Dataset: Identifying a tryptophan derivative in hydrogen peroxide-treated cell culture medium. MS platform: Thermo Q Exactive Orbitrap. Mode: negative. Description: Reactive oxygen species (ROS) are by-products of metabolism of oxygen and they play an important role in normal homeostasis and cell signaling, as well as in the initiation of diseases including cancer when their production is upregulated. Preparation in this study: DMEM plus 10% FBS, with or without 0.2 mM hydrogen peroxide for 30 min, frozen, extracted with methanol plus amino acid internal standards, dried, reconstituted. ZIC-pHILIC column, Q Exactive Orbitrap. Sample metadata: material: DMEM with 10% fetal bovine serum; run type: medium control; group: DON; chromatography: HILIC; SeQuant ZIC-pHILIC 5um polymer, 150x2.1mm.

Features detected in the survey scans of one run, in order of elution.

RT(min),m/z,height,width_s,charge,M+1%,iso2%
13.62,107.0352,4.7e4,13,-,-,-
13.62,538.1114,4.1e4,15,1,28,-
13.62,369.0564,3.6e4,13,-,-,-
13.62,205.9717,3.3e4,25,-,-,-
13.62,147.0289,2.9e4,70,-,-,-
13.64,96.9860,7.0e4,13,-,-,-
13.64,94.9966,4.9e4,13,-,-,-
13.64,94.9631,4.6e4,26,-,-,-
13.71,184.9850,2.8e4,19,-,-,-
13.73,96.9508,6.6e4,5,-,-,-
13.73,94.9625,4.8e4,12,-,-,-
13.75,270.9348,3.3e4,58,-,-,-
13.75,261.0729,2.9e4,12,-,-,-
13.78,158.9432,6.4e4,47,-,-,-
13.78,176.9411,4.0e4,37,-,-,-
13.78,238.9102,3.5e4,45,-,-,-
13.78,125.0234,3.2e4,14,-,-,-
13.78,232.9244,2.4e4,21,-,-,-
13.80,96.9855,6.4e4,12,-,-,-
13.80,152.9854,5.9e4,12,-,-,-
13.82,192.9190,3.7e4,47,-,-,-
13.85,338.0667,4.5e4,11,-,-,-
13.85,339.0636,3.5e4,11,-,-,-
13.87,289.0679,7.9e4,11,-,-,-
13.87,196.9283,4.9e4,22,-,-,-
13.89,106.0400,2.4e5,12,-,-,-
13.89,149.0082,1.5e5,11,-,-,-
13.89,107.0352,7.5e4,7,-,-,-
13.89,96.9773,2.9e4,7,-,-,-
13.91,118.9975,7.9e4,11,-,-,-
13.91,387.0358,3.8e4,8,-,-,-
13.94,96.9502,4.8e4,7,-,-,-
13.94,94.9961,4.6e4,7,-,-,-
13.94,426.8803,3.8e4,35,-,-,-
13.94,350.8920,2.7e4,36,-,-,-
13.94,336.8782,2.2e4,36,-,-,-
13.96,332.8814,3.0e4,33,-,-,-
13.96,314.8962,2.7e4,35,-,-,-
13.98,254.9037,1.3e5,36,-,-,-
14.03,96.9416,1.3e5,14,-,-,-
14.03,139.0391,2.8e4,15,-,-,-
14.08,80.9641,8.9e4,7,-,-,-
14.08,330.8924,6.0e4,31,1,18,-
14.08,94.9962,4.6e4,13,-,-,-
14.08,134.8650,3.1e4,62,-,-,-
14.10,310.0856,1.5e5,14,-,-,-
14.10,134.8638,6.7e4,58,-,-,-
14.10,308.0792,3.1e4,14,-,-,-
14.10,308.5804,2.8e4,11,-,-,-
14.12,305.0688,2.2e5,13,-,-,-
14.12,621.1799,2.0e5,11,1,12,7
14.12,96.9764,1.6e5,15,-,-,-
14.12,619.1732,1.1e5,11,1,28,-
14.12,309.0823,8.6e4,11,2,32,-
14.12,91.0389,7.7e4,42,-,-,-
14.12,616.1630,5.7e4,11,-,-,-
14.12,617.1667,4.6e4,11,-,-,-
14.12,307.5772,4.1e4,13,-,-,-
14.12,618.1701,3.5e4,13,-,-,-
14.12,253.9143,3.2e4,29,-,-,-
14.12,103.9800,3.1e4,13,-,-,-
14.12,710.1109,2.7e4,13,1,47,-
14.12,223.7981,2.4e4,51,-,-,-
14.15,132.8668,1.2e5,58,-,-,-
14.15,306.5650,5.0e4,10,2,32,-
14.15,136.8622,3.1e4,33,-,-,-
14.17,80.9641,7.9e4,8,-,-,-
14.17,189.9809,2.7e4,11,-,-,-
14.19,96.9768,9.3e4,8,-,-,-
14.19,94.9967,3.6e4,10,-,-,-
14.22,98.9656,1.6e5,7,-,-,-
14.22,94.9630,4.3e4,14,-,-,-
14.24,271.9250,6.2e4,36,-,-,-
14.24,555.1212,3.5e4,14,1,45,-
14.24,196.9282,2.3e4,24,-,-,-
14.26,272.9145,1.2e5,34,-,-,-
14.26,225.9990,3.1e4,16,-,-,-
14.29,96.9415,1.5e5,6,-,-,-
14.29,244.9522,2.9e4,10,-,-,-
14.29,261.0729,2.8e4,18,-,-,-
14.29,554.1242,2.8e4,15,-,-,-
14.31,166.9743,1.3e5,14,-,-,-
14.31,272.9215,5.1e4,33,-,-,-
14.31,247.0570,4.7e4,12,-,-,-
14.31,96.9849,3.7e4,15,-,-,-
14.33,264.9425,1.8e5,12,-,-,-
14.33,158.0086,5.4e4,15,-,-,-
14.35,208.9367,3.7e4,5,-,-,-
14.38,287.9533,6.8e4,8,-,-,-
14.38,107.0352,6.7e4,5,-,-,-
14.38,262.9533,5.5e4,10,-,-,-
14.38,366.9273,4.7e4,10,-,-,-
14.38,209.9755,4.3e4,8,-,-,-
14.38,289.9493,2.6e4,8,-,-,-
14.40,210.9718,2.1e5,8,-,-,-
14.40,186.9642,1.5e5,8,-,-,-
14.40,216.9185,1.4e5,34,-,-,-
14.40,228.9207,9.4e4,8,-,-,-
14.40,270.9390,5.7e4,8,-,-,-
14.40,200.9857,5.4e4,12,-,-,-
